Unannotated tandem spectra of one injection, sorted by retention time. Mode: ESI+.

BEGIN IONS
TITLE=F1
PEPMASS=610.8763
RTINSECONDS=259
89.0598 894
102.0666 295
124.0809 268
133.0853 745
146.0978 215
168.1037 999
177.1104 424
221.1403 340
243.1494 152
273.1600 360
291.1711 563
292.1752 192
293.1873 348
591.3652 176
608.1606 301
608.3927 309
609.1735 194
609.3306 985
END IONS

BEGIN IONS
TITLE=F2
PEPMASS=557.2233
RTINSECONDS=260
121.0319 105
125.0961 91
129.0234 91
131.0697 89
143.1067 89
231.1396 199
265.1484 91
287.1617 129
293.0671 91
330.1510 94
469.1732 153
470.1723 110
521.9907 113
537.2239 105
548.7621 91
555.1967 94
555.2595 118
557.2214 999
END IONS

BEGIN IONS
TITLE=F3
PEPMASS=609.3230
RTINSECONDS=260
89.0601 446
131.0681 223
133.0835 352
150.0923 754
167.0908 294
168.1013 722
180.1037 268
271.1487 236
273.1546 406
274.1648 236
291.1707 866
292.1728 384
293.1507 281
293.1900 415
467.1652 219
606.2724 397
607.3065 268
609.3254 999
END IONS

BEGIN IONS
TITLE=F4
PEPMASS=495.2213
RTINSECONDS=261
126.0921 152
129.0517 243
133.0869 277
136.0723 216
166.0855 358
247.8337 138
269.1019 189
271.1466 159
280.9871 182
288.1094 145
324.1462 142
334.1288 135
343.1302 159
371.0956 182
372.1484 260
395.2568 219
475.3619 135
495.2195 999
END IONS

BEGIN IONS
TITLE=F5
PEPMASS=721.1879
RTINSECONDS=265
87.0415 222
89.0599 999
102.0675 331
117.0902 159
124.0794 557
133.0840 807
146.0943 252
155.0993 251
168.1062 247
177.1111 467
199.1272 285
221.1370 297
243.1505 544
254.1463 127
265.1650 215
280.1750 98
309.1926 131
331.2016 120
END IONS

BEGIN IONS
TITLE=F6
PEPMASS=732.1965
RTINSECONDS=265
80.0537 203
89.0587 516
102.0678 348
115.0735 151
124.0798 348
133.0869 999
146.0925 368
161.1126 139
173.1472 156
175.0932 136
177.1116 356
188.1076 171
199.1234 177
221.1360 295
243.1440 304
287.1752 229
347.1673 145
591.3488 142
END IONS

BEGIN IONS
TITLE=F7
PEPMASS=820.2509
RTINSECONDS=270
87.0433 207
89.0582 721
102.0661 191
117.0899 231
124.0799 216
133.0855 999
135.1083 197
146.0946 207
164.0957 139
177.1140 651
212.1365 130
221.1344 179
265.1655 478
296.1993 145
300.1951 136
397.2472 142
737.9486 130
769.8383 130
END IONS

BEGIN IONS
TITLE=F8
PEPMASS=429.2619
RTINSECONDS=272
102.0649 76
112.0399 79
116.0764 63
121.1059 81
123.0359 83
125.0605 57
133.0842 70
173.0931 70
190.1778 74
221.1651 65
251.8015 61
278.9539 76
327.1106 63
345.0711 76
369.1640 63
395.2890 63
415.2467 131
429.2639 999
END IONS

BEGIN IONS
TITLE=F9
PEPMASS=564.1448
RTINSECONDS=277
89.0598 387
124.0780 165
133.0871 341
144.0778 89
146.0971 95
177.1108 311
210.1208 67
221.1273 68
297.8164 55
446.1142 244
447.1170 121
505.1330 448
506.1414 229
547.3307 53
548.3138 56
562.1507 103
562.3075 75
564.1469 999
END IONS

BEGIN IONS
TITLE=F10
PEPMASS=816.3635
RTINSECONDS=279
133.0882 146
134.0896 170
146.0648 122
177.1128 149
193.0517 208
287.1739 125
322.1441 125
341.0698 170
347.1339 172
359.0710 164
385.0886 999
429.1104 134
564.1556 143
588.1649 172
594.0510 119
656.2704 122
799.3243 282
816.3577 399
END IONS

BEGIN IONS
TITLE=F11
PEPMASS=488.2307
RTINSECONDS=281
124.0721 79
126.0910 146
164.0696 82
178.0818 88
189.1615 93
225.1073 81
250.1372 77
295.1465 89
327.1026 161
357.2790 479
397.1699 108
421.1963 91
450.2206 76
458.2040 91
465.6937 89
467.2012 151
467.6973 148
488.2258 999
END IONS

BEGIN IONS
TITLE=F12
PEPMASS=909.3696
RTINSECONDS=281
108.0717 91
177.1100 143
192.1075 86
303.1732 103
330.1602 83
404.2667 117
429.1083 106
506.1436 83
527.6957 100
556.1935 83
607.3029 108
608.3658 103
633.3094 134
668.4386 106
905.5101 97
906.4246 126
907.7264 103
909.3713 999
END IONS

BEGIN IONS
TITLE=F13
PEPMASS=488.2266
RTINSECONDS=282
79.0513 93
87.0440 99
108.0808 87
124.0724 108
126.0915 93
136.0760 127
166.0861 89
225.1037 97
226.0990 116
231.1470 122
273.1584 129
357.2753 104
371.0885 156
450.2226 154
458.7008 123
468.2109 135
485.2308 101
488.2285 999
END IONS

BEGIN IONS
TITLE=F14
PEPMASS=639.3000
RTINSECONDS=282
189.1044 105
210.1443 110
221.1340 105
273.1650 113
275.1346 110
285.1193 186
301.1539 412
429.1577 240
431.1815 240
437.0020 102
464.2143 102
516.2343 417
518.2481 148
532.1602 137
564.1487 154
635.7505 118
637.2946 145
639.2977 999
END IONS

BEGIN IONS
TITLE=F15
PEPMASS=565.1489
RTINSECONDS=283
89.0573 47
133.0860 34
312.2600 31
432.1116 69
443.1130 32
444.1195 80
445.1078 227
446.1190 965
447.1216 220
448.1385 51
503.1469 66
505.1330 938
506.1331 325
507.1317 85
507.4962 32
562.1365 95
563.1425 84
565.1473 999
END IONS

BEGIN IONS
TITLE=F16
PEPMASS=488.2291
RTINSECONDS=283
109.0893 110
126.0897 210
149.0307 117
176.0228 110
196.0990 117
210.1124 170
221.1499 120
304.1157 173
343.1312 193
345.1104 156
357.2763 133
407.2001 170
459.7094 156
464.2224 113
467.7128 186
468.5344 120
468.7055 123
488.2280 999
END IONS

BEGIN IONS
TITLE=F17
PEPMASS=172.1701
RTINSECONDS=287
88.9495 54
130.0080 34
149.9366 31
154.9341 80
155.1031 34
172.1708 999
END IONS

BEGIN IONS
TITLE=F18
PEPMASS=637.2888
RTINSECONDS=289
89.0492 157
227.1234 152
256.9735 166
257.1248 260
258.1276 149
279.7236 135
301.1517 960
302.1510 248
303.1354 210
329.1556 179
427.1478 160
429.1643 260
431.1852 171
516.2381 121
539.2198 135
607.3878 130
634.1792 334
637.2881 999
END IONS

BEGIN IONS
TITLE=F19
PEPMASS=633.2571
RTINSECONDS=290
192.1062 146
226.1122 139
255.1142 187
273.1616 197
284.1140 119
299.1375 999
301.1582 525
302.1591 134
329.1530 131
399.1589 126
427.1477 221
429.1590 214
547.1346 148
573.1553 153
592.1698 134
604.1746 126
606.1649 122
633.2556 979
END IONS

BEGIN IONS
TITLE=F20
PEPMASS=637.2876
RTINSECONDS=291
89.0616 77
207.1108 90
241.1313 79
257.1307 93
273.1237 67
273.1589 120
289.1505 72
299.1381 159
301.1130 99
301.1548 500
302.1603 109
329.1479 112
401.1757 102
429.1685 147
634.1796 154
634.2565 220
635.1663 77
637.2859 999
END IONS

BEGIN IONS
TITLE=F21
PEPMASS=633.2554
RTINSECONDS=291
131.0712 86
215.1111 85
227.1160 124
255.1095 170
285.1214 88
287.1357 85
288.1463 114
299.1392 346
301.1531 420
326.1232 90
429.1626 128
487.1279 107
532.1429 102
547.1370 102
588.1581 130
590.1626 85
606.1636 113
633.2537 999
END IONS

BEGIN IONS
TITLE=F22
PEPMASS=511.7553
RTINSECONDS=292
141.0328 105
145.0993 69
157.0986 69
219.0251 71
221.1205 67
232.8003 88
245.0313 73
261.0307 90
425.0927 124
450.1803 82
481.0906 120
491.2322 99
491.7429 114
500.2460 999
500.6622 88
500.7497 296
501.2458 148
511.7560 103
END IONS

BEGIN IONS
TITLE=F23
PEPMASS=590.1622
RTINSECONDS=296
87.0444 27
133.0916 26
180.1060 24
303.1589 26
346.7553 24
362.1747 21
471.1257 82
472.1366 202
473.1388 60
474.1317 22
496.3670 21
531.1491 311
532.1506 91
533.1528 28
537.2737 21
588.1592 49
588.6372 22
590.1608 999
END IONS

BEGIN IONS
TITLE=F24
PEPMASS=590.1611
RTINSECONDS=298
124.0803 11
177.1125 8
443.0891 7
456.0973 9
457.1057 16
458.1122 10
459.1324 9
470.1352 13
471.1333 46
472.1336 230
473.1366 77
474.1440 8
529.1540 16
531.1501 324
532.1478 115
533.1555 23
588.1639 73
590.1619 999
END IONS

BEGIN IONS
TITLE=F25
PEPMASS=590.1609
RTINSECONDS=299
445.1104 7
456.0992 13
457.1134 20
458.1164 12
459.1265 8
470.1457 17
471.1295 76
472.1340 223
473.1364 79
474.1463 15
518.1352 8
529.1545 17
530.1514 11
531.1448 279
532.1483 131
533.1467 18
588.1630 58
590.1611 999
END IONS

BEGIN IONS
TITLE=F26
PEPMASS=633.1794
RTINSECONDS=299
300.1448 25
472.1331 215
473.1380 29
518.1354 27
529.1279 37
531.1464 405
532.1508 149
533.1496 78
546.1331 37
547.1484 26
590.1624 999
591.1039 27
591.1652 343
592.1656 112
603.6826 37
608.1901 27
624.1732 32
633.1805 189
END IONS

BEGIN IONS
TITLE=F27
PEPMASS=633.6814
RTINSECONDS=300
285.1210 30
457.1105 37
471.1265 79
472.1360 192
473.1404 106
487.1321 36
518.1391 34
531.1461 469
532.1501 150
546.1427 44
574.1675 38
589.1464 33
590.1628 999
591.1616 473
592.1707 73
603.6762 44
632.1657 31
633.6804 118
END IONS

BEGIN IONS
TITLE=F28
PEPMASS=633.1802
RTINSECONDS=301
161.0945 23
459.1308 36
471.1256 75
472.1341 225
473.1349 86
487.1211 41
531.1501 371
532.1530 175
533.1652 26
547.1816 28
573.1046 23
588.1663 28
589.1667 32
590.1620 999
591.1641 355
592.1716 120
630.1506 22
633.1793 109
END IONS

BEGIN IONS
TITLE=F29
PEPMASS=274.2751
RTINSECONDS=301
107.0854 85
145.0732 126
167.0833 44
173.9825 52
191.1639 60
237.1043 115
262.1527 69
274.2754 999
END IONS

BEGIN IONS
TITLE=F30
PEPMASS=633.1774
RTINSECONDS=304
457.1113 24
459.1275 26
471.0530 22
471.1258 52
472.1353 296
473.1362 87
500.1332 25
518.1525 36
531.1493 499
532.1494 197
533.1680 23
573.1486 29
574.1653 32
589.1824 47
590.1615 999
591.1663 419
592.1669 136
633.1787 134
END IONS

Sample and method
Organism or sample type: Homo sapiens
Mass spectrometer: maXis impact HD
Preparation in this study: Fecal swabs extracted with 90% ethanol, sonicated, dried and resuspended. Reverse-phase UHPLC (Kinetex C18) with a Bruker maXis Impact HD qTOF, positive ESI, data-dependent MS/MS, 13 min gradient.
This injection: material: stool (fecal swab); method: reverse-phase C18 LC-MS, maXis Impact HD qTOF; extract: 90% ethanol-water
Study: American Gut Phase 1 - Metabolomics
Keywords: human, stool, fecal, metabolome
